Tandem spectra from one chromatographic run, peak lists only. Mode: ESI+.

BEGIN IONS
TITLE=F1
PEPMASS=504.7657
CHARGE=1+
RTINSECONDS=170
51.073 4
62.079 4
122.925 100
143.116 5
157.195 5
179.004 5
219.257 6
252.882 19
268.710 5
269.875 5
278.315 5
299.101 4
336.843 44
END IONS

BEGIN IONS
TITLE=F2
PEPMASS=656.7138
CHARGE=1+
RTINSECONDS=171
60.967 6
122.925 100
206.886 8
252.882 18
320.867 11
336.844 59
430.759 7
625.744 7
END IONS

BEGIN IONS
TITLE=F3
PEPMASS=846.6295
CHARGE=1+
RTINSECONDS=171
80.097 4
122.925 100
190.912 20
206.886 81
274.873 40
290.847 56
294.176 5
349.699 4
353.033 4
358.834 9
415.464 4
426.820 5
442.796 12
END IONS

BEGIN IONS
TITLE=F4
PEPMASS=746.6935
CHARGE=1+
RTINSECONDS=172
70.921 4
97.056 4
122.925 100
124.923 6
190.912 20
196.153 4
206.886 49
220.767 6
258.899 9
274.873 49
290.847 27
342.860 5
444.841 4
639.862 4
649.086 4
END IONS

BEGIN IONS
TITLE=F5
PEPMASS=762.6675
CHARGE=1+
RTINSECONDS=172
122.925 100
127.893 3
180.964 3
190.912 13
206.886 69
274.873 43
290.847 33
313.668 4
358.834 7
426.820 6
442.796 3
523.760 3
586.944 3
639.880 3
648.615 3
728.376 3
END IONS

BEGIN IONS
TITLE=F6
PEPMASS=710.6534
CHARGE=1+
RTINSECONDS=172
75.094 4
76.048 4
84.952 5
95.133 4
122.925 100
124.923 6
175.960 4
181.925 4
206.886 88
290.847 51
310.751 5
336.844 8
338.843 6
370.862 5
382.962 5
462.547 5
522.149 5
END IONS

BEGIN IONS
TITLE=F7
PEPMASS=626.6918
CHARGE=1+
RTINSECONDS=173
66.910 3
122.925 99
124.923 5
132.946 3
135.895 3
206.886 100
222.070 5
226.034 3
237.752 4
262.321 3
290.847 65
461.448 4
518.405 4
550.990 4
571.580 4
END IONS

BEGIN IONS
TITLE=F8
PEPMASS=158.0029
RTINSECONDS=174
61.040 10
78.998 11
95.974 6
97.008 14
98.035 25
98.038 5
106.992 67
111.969 21
115.062 12
122.111 4
125.003 100
139.963 5
158.003 6
END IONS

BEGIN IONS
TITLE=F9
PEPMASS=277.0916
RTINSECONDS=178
59.047 4
59.061 4
99.039 4
114.980 4
122.925 54
124.923 100
132.007 11
137.968 3
156.007 6
173.033 65
190.923 3
191.044 13
219.039 17
223.125 4
END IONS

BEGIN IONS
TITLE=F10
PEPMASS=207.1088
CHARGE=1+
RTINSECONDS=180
56.973 2
59.061 42
95.037 2
96.928 3
122.925 100
167.104 3
END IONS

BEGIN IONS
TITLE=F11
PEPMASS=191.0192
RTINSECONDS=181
52.922 2
54.996 2
59.061 3
61.070 2
66.033 2
105.964 4
122.925 100
128.951 7
132.007 11
132.991 9
147.056 3
156.007 4
167.114 2
171.207 2
173.033 7
191.019 13
END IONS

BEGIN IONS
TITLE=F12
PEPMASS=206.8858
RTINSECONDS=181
59.061 97
74.061 5
85.118 6
122.925 100
126.909 5
134.906 5
144.139 5
194.766 4
END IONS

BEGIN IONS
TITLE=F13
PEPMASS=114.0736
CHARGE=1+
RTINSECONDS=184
66.100 4
72.938 100
73.048 30
79.055 4
90.948 36
91.058 49
108.959 5
END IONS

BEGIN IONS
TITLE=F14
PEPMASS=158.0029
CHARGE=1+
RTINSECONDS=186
70.942 6
78.998 13
84.960 7
88.953 5
95.974 10
97.008 22
98.035 5
106.992 68
111.969 71
125.003 100
129.979 12
139.963 6
150.806 3
151.808 3
158.003 6
END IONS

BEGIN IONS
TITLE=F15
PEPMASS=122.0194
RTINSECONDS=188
70.013 5
72.875 4
78.998 5
79.019 16
93.057 5
97.008 9
104.009 8
122.020 100
END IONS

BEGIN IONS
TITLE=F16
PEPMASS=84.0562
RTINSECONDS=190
56.050 14
68.064 4
72.029 5
84.056 100
END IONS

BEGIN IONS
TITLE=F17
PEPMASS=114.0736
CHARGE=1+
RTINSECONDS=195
60.081 2
60.993 2
72.938 100
73.047 25
79.055 4
90.948 34
91.058 34
96.081 2
END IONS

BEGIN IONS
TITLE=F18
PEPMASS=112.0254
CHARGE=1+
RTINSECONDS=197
69.071 4
72.938 100
73.047 27
79.055 3
86.012 5
90.948 34
91.058 46
96.081 5
END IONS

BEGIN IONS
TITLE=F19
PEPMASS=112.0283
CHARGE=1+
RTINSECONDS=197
56.965 9
66.005 15
73.890 2
74.976 2
75.010 89
81.010 6
84.016 100
89.002 14
90.016 5
93.021 7
END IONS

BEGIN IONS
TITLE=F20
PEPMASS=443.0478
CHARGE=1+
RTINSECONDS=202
70.975 3
119.123 3
174.969 8
186.969 12
198.969 25
210.969 10
216.980 15
221.118 4
228.980 7
234.990 13
257.230 3
258.990 4
263.061 4
272.065 4
277.001 100
289.001 8
307.011 16
397.044 5
END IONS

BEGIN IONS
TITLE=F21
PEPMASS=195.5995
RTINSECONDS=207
74.097 21
131.002 4
137.060 100
146.065 41
149.012 5
174.044 3
176.980 3
177.007 2
END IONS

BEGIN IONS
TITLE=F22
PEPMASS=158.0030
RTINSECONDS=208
70.942 6
74.097 6
78.998 12
95.974 7
97.008 22
106.992 75
111.969 43
112.059 3
113.964 3
115.033 7
125.003 100
129.979 11
132.061 5
135.023 7
139.963 8
140.068 3
142.943 3
154.128 3
END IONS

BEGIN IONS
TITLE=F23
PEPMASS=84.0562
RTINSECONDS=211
56.050 11
72.038 4
84.056 100
END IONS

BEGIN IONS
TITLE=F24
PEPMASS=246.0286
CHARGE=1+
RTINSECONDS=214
101.964 68
126.959 22
128.019 38
130.991 21
141.102 16
142.086 24
143.986 57
144.970 17
146.030 100
149.001 38
161.996 58
173.996 48
186.991 40
187.057 82
187.108 33
192.007 68
205.002 68
218.981 79
END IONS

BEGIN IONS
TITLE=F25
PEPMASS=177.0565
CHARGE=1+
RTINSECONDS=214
59.061 3
61.040 100
62.037 19
62.044 25
74.024 14
75.028 9
115.980 30
117.030 11
118.027 3
118.033 18
131.974 33
133.990 6
134.056 4
135.060 9
142.046 3
149.985 8
159.969 10
160.057 14
END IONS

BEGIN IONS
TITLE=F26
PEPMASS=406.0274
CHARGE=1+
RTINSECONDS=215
131.962 42
149.972 27
174.967 97
175.999 61
202.002 75
202.987 41
203.010 84
203.994 100
212.995 28
215.010 38
219.005 47
230.021 35
245.008 44
246.016 32
258.016 46
262.011 57
273.027 86
345.996 27
END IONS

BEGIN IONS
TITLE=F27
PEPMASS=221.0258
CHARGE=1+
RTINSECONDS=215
84.960 4
117.988 3
133.975 9
141.025 8
143.997 7
152.041 21
160.993 9
162.007 6
175.001 10
177.036 100
179.980 2
193.012 4
195.047 8
221.026 2
END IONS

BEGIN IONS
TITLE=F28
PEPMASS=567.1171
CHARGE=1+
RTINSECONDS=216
98.987 16
128.014 9
159.019 100
171.019 29
177.030 54
189.030 19
219.051 17
227.993 7
231.051 85
243.051 6
249.063 5
287.041 22
314.005 8
331.031 39
374.034 9
377.448 5
391.062 8
411.875 5
END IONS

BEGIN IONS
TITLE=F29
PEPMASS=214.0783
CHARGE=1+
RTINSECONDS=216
99.041 3
100.025 3
112.036 4
117.051 8
128.951 6
130.046 5
131.974 5
142.046 25
154.990 3
160.057 100
161.052 8
171.072 3
172.977 5
173.001 12
173.051 3
178.067 29
190.988 4
191.012 14
END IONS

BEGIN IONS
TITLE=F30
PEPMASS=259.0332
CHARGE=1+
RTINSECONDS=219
60.045 2
77.986 2
143.047 3
157.036 3
161.058 4
163.046 4
171.210 2
179.060 3
181.056 38
181.986 4
199.997 89
214.017 4
217.960 3
218.007 100
239.027 5
240.974 3
241.023 51
259.034 10
END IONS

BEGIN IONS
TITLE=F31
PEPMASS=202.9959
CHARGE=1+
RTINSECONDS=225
84.960 100
97.992 10
98.060 4
102.971 10
116.002 8
131.974 9
133.975 12
134.013 4
143.997 84
144.065 3
148.977 5
149.985 3
162.007 98
166.988 6
174.992 4
179.980 3
180.018 8
193.003 13
END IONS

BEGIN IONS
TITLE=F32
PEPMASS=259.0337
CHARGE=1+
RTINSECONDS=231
173.854 5
181.056 36
187.039 9
197.982 6
199.997 84
203.830 7
218.009 100
241.022 43
259.035 7
END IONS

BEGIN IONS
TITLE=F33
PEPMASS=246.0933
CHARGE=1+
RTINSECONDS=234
62.969 6
128.019 37
128.951 16
131.975 9
141.026 6
146.030 100
176.972 49
187.057 87
204.967 15
219.877 11
227.937 10
END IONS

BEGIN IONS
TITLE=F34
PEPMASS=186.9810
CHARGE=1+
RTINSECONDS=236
55.935 4
100.025 9
105.935 3
116.952 4
118.035 13
119.975 9
128.019 28
128.951 4
135.946 2
136.045 3
141.051 3
146.030 100
159.062 8
163.940 8
163.965 3
164.040 18
177.072 3
181.951 4
END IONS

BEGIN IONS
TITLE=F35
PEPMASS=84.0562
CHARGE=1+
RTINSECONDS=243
56.050 17
68.915 4
84.056 100
END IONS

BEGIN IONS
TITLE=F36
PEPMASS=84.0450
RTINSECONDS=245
56.050 27
84.045 100
END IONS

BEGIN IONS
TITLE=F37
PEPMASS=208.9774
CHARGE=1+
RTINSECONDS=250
72.045 13
76.884 3
96.995 4
107.930 6
120.048 8
138.059 5
141.025 3
143.162 3
149.941 71
165.954 4
167.951 100
173.001 4
173.074 11
181.057 9
190.993 10
191.023 3
191.085 8
192.069 32
END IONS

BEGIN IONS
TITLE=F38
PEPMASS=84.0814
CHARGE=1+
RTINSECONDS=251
53.003 80
56.050 38
57.071 21
75.998 15
84.081 100
END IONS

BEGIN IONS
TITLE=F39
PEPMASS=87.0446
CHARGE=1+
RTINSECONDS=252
68.998 3
69.993 100
87.045 22
END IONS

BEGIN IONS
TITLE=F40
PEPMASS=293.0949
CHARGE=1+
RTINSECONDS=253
61.040 7
87.019 16
104.046 50
130.025 90
147.051 100
154.039 5
220.060 5
END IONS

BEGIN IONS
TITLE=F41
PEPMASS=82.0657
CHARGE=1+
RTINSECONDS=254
53.003 100
53.998 18
67.990 14
71.030 6
78.009 5
82.066 20
END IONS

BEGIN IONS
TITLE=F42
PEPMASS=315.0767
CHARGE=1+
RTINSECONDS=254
83.022 4
97.029 4
112.051 7
130.025 4
136.062 5
143.041 32
152.007 70
153.041 8
161.052 81
169.033 100
179.063 28
186.047 21
187.031 4
204.058 16
205.041 5
229.053 32
247.064 23
299.061 4
END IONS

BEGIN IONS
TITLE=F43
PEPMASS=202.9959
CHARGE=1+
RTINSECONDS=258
84.960 100
97.992 10
102.971 7
113.964 5
116.002 7
128.046 16
131.019 3
131.974 5
133.975 38
134.013 3
135.990 4
143.997 75
151.985 5
161.969 3
162.007 75
179.980 9
180.018 6
184.969 4
END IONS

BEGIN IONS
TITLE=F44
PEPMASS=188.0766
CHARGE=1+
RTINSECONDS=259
68.983 3
86.993 18
100.025 15
105.004 19
110.009 8
118.035 21
123.014 3
128.020 56
129.020 5
136.046 5
142.050 5
142.086 4
146.030 100
147.031 18
147.050 20
164.040 15
165.042 4
165.061 6
END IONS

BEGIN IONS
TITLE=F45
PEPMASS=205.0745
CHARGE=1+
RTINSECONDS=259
74.953 4
84.960 100
90.948 6
102.971 10
118.943 24
128.020 5
128.951 9
135.970 12
136.953 19
145.017 5
145.035 3
146.030 15
160.097 4
163.028 14
176.972 11
186.965 3
187.082 7
194.982 3
END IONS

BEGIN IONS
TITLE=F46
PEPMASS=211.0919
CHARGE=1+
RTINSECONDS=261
55.055 7
67.055 3
80.993 11
80.996 2
87.027 3
92.902 2
99.004 100
105.037 3
108.914 4
108.988 9
120.996 10
126.998 73
128.019 5
145.009 3
147.049 3
169.035 3
169.045 3
193.053 21
END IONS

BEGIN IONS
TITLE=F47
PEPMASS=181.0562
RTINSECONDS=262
55.055 2
78.998 13
84.960 93
97.008 58
102.971 9
111.969 6
120.981 2
122.020 3
139.034 14
140.030 7
145.017 5
161.050 2
163.028 17
163.046 11
164.074 2
179.061 12
181.056 100
END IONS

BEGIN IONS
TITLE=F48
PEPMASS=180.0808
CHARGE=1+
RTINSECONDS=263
84.960 84
90.948 5
97.992 7
102.971 7
116.002 6
117.980 6
118.943 4
120.024 9
133.975 37
135.990 3
136.954 4
138.034 100
140.030 7
143.959 3
143.997 66
151.985 4
162.007 67
180.079 3
END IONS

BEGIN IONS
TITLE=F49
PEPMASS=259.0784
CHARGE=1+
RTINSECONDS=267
122.946 2
133.950 3
139.963 6
156.974 21
167.055 3
174.985 100
176.981 3
181.056 15
183.989 3
199.996 23
202.999 3
211.816 2
217.012 9
217.032 7
218.007 32
219.247 4
241.023 13
END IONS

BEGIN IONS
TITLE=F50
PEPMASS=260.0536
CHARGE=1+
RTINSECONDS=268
115.980 4
121.003 3
124.951 3
157.974 3
159.969 23
173.014 7
174.985 11
175.984 6
177.980 15
181.986 5
182.903 4
199.996 52
203.995 7
218.007 100
218.983 5
219.020 4
219.032 8
230.152 4
END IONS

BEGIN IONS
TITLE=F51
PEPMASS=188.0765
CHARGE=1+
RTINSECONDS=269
68.983 3
86.993 15
100.025 11
105.004 15
110.009 8
113.964 3
118.035 23
123.014 2
128.019 50
129.020 3
136.045 6
146.030 100
147.031 13
147.050 20
164.040 15
165.042 2
165.061 5
END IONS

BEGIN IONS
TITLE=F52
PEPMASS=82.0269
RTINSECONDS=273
53.003 100
53.998 10
67.990 9
70.067 4
79.876 5
80.058 12
END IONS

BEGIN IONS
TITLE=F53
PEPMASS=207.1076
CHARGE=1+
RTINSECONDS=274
68.983 6
84.960 42
86.993 62
88.953 5
105.004 71
115.039 5
118.943 9
123.014 7
129.040 9
136.953 5
137.968 7
147.031 15
147.050 100
164.908 5
164.997 6
165.061 24
189.097 5
189.163 6
END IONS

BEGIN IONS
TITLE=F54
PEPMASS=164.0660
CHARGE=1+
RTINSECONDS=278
58.969 3
84.960 29
85.963 7
86.956 5
100.025 7
101.964 3
102.971 4
104.009 7
116.952 7
117.960 4
118.035 10
118.967 10
119.976 16
121.966 4
122.020 100
128.020 24
134.962 5
146.030 93
END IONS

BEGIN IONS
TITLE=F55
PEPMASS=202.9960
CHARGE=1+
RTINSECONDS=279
56.965 4
84.960 100
97.992 8
102.971 8
113.964 9
116.002 5
118.943 5
128.046 7
128.986 3
133.975 40
136.953 4
143.997 61
151.985 3
161.969 6
162.007 61
179.980 8
180.018 4
184.970 4
END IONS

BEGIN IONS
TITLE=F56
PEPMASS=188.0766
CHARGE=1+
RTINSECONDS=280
68.983 4
86.993 18
100.025 12
105.004 19
110.009 10
113.964 4
118.035 18
123.014 3
128.020 49
129.020 2
129.040 3
134.039 2
136.046 4
146.030 100
147.031 9
147.050 27
164.040 15
165.061 5
END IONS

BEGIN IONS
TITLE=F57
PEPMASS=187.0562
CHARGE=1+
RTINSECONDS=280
84.960 23
86.993 5
100.025 9
105.004 9
116.952 22
117.960 14
118.035 13
118.968 17
119.975 52
123.117 5
128.019 28
134.962 7
141.983 6
145.035 23
146.030 100
159.062 9
163.965 19
164.040 15
END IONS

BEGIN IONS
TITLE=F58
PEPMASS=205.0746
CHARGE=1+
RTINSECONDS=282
74.953 6
84.960 100
90.948 7
102.971 9
105.004 4
118.943 23
128.951 6
131.019 3
135.970 12
136.953 20
145.017 3
145.035 6
146.030 5
163.028 15
176.972 7
186.965 3
187.082 10
194.982 3
END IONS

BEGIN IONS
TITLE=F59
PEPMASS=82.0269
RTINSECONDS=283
53.003 100
53.998 19
60.059 7
61.960 6
63.958 6
67.990 9
80.058 8
END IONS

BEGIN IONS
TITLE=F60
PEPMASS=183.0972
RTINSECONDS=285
56.943 4
72.938 11
80.993 10
90.948 4
97.969 19
99.004 100
105.034 3
113.964 94
131.974 22
140.030 3
141.959 34
159.969 26
164.970 3
END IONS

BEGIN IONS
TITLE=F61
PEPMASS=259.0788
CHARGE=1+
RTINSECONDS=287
102.948 4
113.964 11
127.979 5
128.951 11
131.974 4
133.950 3
139.964 5
146.961 5
155.003 7
156.974 21
174.985 100
181.056 3
199.997 12
217.012 10
217.031 10
218.007 11
226.954 4
241.023 7
END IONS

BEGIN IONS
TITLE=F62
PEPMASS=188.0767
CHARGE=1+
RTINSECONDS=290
68.983 3
82.014 2
86.993 19
100.025 13
105.004 26
110.009 10
113.964 7
118.035 15
119.975 3
123.014 4
128.019 57
136.046 7
146.030 100
147.030 10
147.050 28
150.969 3
164.040 14
165.061 6
END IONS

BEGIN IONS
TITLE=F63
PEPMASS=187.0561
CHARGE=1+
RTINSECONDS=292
84.960 27
86.993 8
100.025 10
105.004 6
116.952 33
117.960 19
118.035 12
118.968 28
119.975 73
128.020 30
134.962 15
141.983 7
145.035 34
145.954 9
146.030 100
163.045 6
163.965 25
164.040 21
END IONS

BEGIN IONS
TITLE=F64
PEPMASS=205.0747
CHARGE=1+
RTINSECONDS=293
74.953 8
84.960 100
90.948 8
102.971 9
105.004 4
118.943 35
128.951 9
135.946 3
135.970 17
136.953 30
145.035 5
146.030 6
146.962 3
163.028 17
176.972 8
186.966 3
187.082 18
194.982 4
END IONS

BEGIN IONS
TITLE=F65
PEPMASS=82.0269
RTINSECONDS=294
53.003 100
53.998 18
67.990 13
80.058 10
END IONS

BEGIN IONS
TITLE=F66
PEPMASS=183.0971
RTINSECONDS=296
56.943 4
72.938 12
80.993 9
90.948 4
97.008 2
97.969 17
99.004 89
105.034 2
113.964 100
118.943 2
131.974 23
141.959 38
159.969 27
164.970 4
END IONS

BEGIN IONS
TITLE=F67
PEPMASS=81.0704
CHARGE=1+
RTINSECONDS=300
53.039 12
65.039 4
79.055 67
81.070 100
END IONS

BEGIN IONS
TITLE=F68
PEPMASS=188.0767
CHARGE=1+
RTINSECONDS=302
68.983 8
82.014 4
86.993 36
100.025 12
105.004 38
110.009 14
113.964 10
118.035 19
119.968 3
123.014 7
128.020 74
136.045 5
141.959 6
146.030 100
147.031 10
147.050 39
164.040 14
165.061 8
END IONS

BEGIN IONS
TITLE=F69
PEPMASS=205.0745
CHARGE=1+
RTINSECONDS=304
74.953 9
84.960 100
86.993 5
90.948 10
102.971 8
105.004 7
118.943 40
128.951 11
131.019 5
135.970 16
136.953 30
145.034 6
146.030 8
163.028 13
176.972 11
186.965 8
187.081 22
194.982 6
END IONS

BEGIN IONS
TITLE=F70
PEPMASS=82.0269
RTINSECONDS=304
53.003 100
53.998 19
67.990 12
78.009 6
80.058 6
END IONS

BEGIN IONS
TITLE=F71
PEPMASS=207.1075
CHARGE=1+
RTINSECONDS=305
56.966 7
68.983 8
74.953 6
84.960 44
86.993 58
90.948 7
102.971 7
105.004 52
118.943 20
123.014 11
136.953 12
147.050 100
158.015 6
161.012 5
165.060 26
189.070 6
189.079 9
197.843 6
END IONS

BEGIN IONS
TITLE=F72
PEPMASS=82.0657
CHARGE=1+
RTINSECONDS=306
53.003 100
53.998 12
67.990 15
72.028 6
76.954 6
78.009 9
80.058 7
82.066 11
END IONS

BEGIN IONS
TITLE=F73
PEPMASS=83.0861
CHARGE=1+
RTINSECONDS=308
53.039 2
55.055 100
83.086 11
END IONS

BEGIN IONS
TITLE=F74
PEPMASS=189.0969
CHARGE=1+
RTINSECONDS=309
68.983 11
83.086 3
84.960 5
86.993 62
87.994 3
88.953 4
105.004 100
106.005 4
118.949 3
119.957 4
121.973 10
123.014 13
129.020 4
147.031 10
147.050 43
148.027 8
148.051 5
165.061 13
END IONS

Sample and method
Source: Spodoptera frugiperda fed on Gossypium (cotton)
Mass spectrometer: Q Exactive
Preparation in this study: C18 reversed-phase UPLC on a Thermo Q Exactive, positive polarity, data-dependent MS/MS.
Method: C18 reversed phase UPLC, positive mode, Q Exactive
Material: larval faeces
Study: Massive Cotton pos gutcontent faeces
